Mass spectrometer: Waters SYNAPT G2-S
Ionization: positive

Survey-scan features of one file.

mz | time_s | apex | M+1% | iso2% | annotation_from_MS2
130.086 | 37 | 1.2e4 | - | - |
171.096 | 37 | 4.5e3 | - | - |
144.102 | 42 | 3.4e6 | 7 | - |
114.066 | 42 | 3.1e5 | - | - |
166.084 | 42 | 8.9e4 | - | - |
160.097 | 42 | 7.5e4 | - | - |
182.058 | 42 | 3.2e4 | - | - |
227.125 | 42 | 1.1e4 | - | - |
164.930 | 42 | 3.8e3 | - | - |
217.154 | 46 | 5.0e4 | - | - |
156.077 | 46 | 1.5e4 | - | - |
124.087 | 46 | 7.5e3 | - | - |
110.071 | 46 | 7.2e3 | - | - |
126.091 | 46 | 6.3e3 | - | - |
123.055 | 46 | 4.4e3 | - | - |
158.093 | 46 | 3.5e3 | - | - |
195.074 | 46 | 3.1e3 | - | - |
154.048 | 46 | 3.1e3 | - | - |
211.070 | 51 | 1.4e4 | - | - |
152.032 | 51 | 1.2e4 | - | - |
130.050 | 51 | 7.8e3 | - | - |
226.119 | 51 | 7.5e3 | - | - |
144.066 | 51 | 7.5e3 | - | - |
153.066 | 51 | 7.0e3 | - | - |
368.152 | 51 | 6.5e3 | - | - |
226.069 | 51 | 5.2e3 | - | - |
158.118 | 51 | 3.8e3 | - | - |
215.016 | 54 | 1.3e5 | 6 | 1 |
236.998 | 54 | 2.6e4 | - | - |
393.982 | 54 | 1.0e4 | - | - |
267.058 | 54 | 7.9e3 | - | - |
423.007 | 54 | 7.2e3 | - | - |
137.046 | 54 | 6.1e3 | - | - |
252.972 | 54 | 5.2e3 | - | - |
415.964 | 54 | 4.8e3 | 23 | - |
132.987 | 54 | 4.7e3 | - | - |
356.948 | 54 | 3.9e3 | - | - |
437.971 | 54 | 3.7e3 | - | - |
152.009 | 54 | 3.4e3 | - | - |
166.073 | 59 | 6.1e4 | 7 | - |
231.145 | 59 | 2.8e4 | - | - |
262.128 | 59 | 1.4e4 | 13 | - |
201.956 | 59 | 1.1e4 | - | - |
153.041 | 59 | 7.3e3 | - | - |
149.046 | 59 | 4.3e3 | - | - |
160.108 | 63 | 7.4e4 | - | - |
247.129 | 63 | 1.6e4 | 13 | - |
136.076 | 63 | 1.1e4 | - | - |
118.086 | 63 | 1.1e4 | - | - |
101.060 | 63 | 7.4e3 | - | - |
235.119 | 63 | 7.2e3 | - | - |
123.044 | 63 | 6.6e3 | - | - |
165.055 | 63 | 6.4e3 | - | - |
182.081 | 63 | 5.9e3 | - | - |
239.100 | 63 | 5.6e3 | - | - |
119.049 | 63 | 5.6e3 | - | - |
240.096 | 63 | 5.2e3 | - | - |
100.076 | 63 | 5.2e3 | - | - |
147.045 | 63 | 4.4e3 | - | - |
367.063 | 63 | 4.2e3 | - | - |
212.053 | 63 | 4.0e3 | - | - |
202.119 | 63 | 3.9e3 | - | - |
230.103 | 63 | 3.6e3 | - | - |
311.074 | 63 | 3.4e3 | - | - |
269.111 | 63 | 3.1e3 | - | - |
344.058 | 66 | 1.8e4 | 15 | - |
146.081 | 66 | 1.4e4 | - | - |
284.020 | 66 | 6.9e3 | - | - |
216.032 | 66 | 6.3e3 | - | - |
262.038 | 66 | 5.9e3 | - | - |
306.002 | 66 | 4.7e3 | - | - |
303.069 | 66 | 4.3e3 | - | - |
204.134 | 66 | 4.1e3 | - | - |
384.114 | 66 | 3.9e3 | 24 | - |
204.063 | 66 | 3.6e3 | - | - |
240.109 | 66 | 3.4e3 | - | - |
379.085 | 66 | 3.2e3 | - | - |
273.976 | 66 | 3.1e3 | - | - |
241.155 | 71 | 2.5e4 | 13 | - |
231.084 | 71 | 5.5e3 | - | - |
252.073 | 71 | 3.9e3 | 21 | - |
170.093 | 74 | 1.6e4 | 8 | 9 |
245.161 | 74 | 1.3e4 | - | - |
253.116 | 74 | 5.5e3 | - | - |
149.023 | 74 | 2.9e3 | - | - |
174.124 | 79 | 5.3e4 | 8 | - |
326.087 | 79 | 9.7e3 | - | - |
260.059 | 79 | 7.7e3 | - | - |
144.066 | 79 | 7.3e3 | - | - |
256.118 | 79 | 3.7e3 | - | - |
180.102 | 79 | 3.1e3 | - | - |
120.081 | 82 | 4.2e4 | 8 | - | C8H10N+
276.144 | 82 | 2.6e4 | - | - |
136.040 | 82 | 1.3e4 | - | - |
175.048 | 82 | 4.4e3 | - | - |
103.054 | 82 | 4.2e3 | - | - |
229.155 | 87 | 1.4e5 | 11 | 1 |
153.066 | 87 | 6.9e4 | 7 | - |
173.079 | 87 | 2.9e4 | - | - |
154.050 | 87 | 1.4e4 | 8 | - |
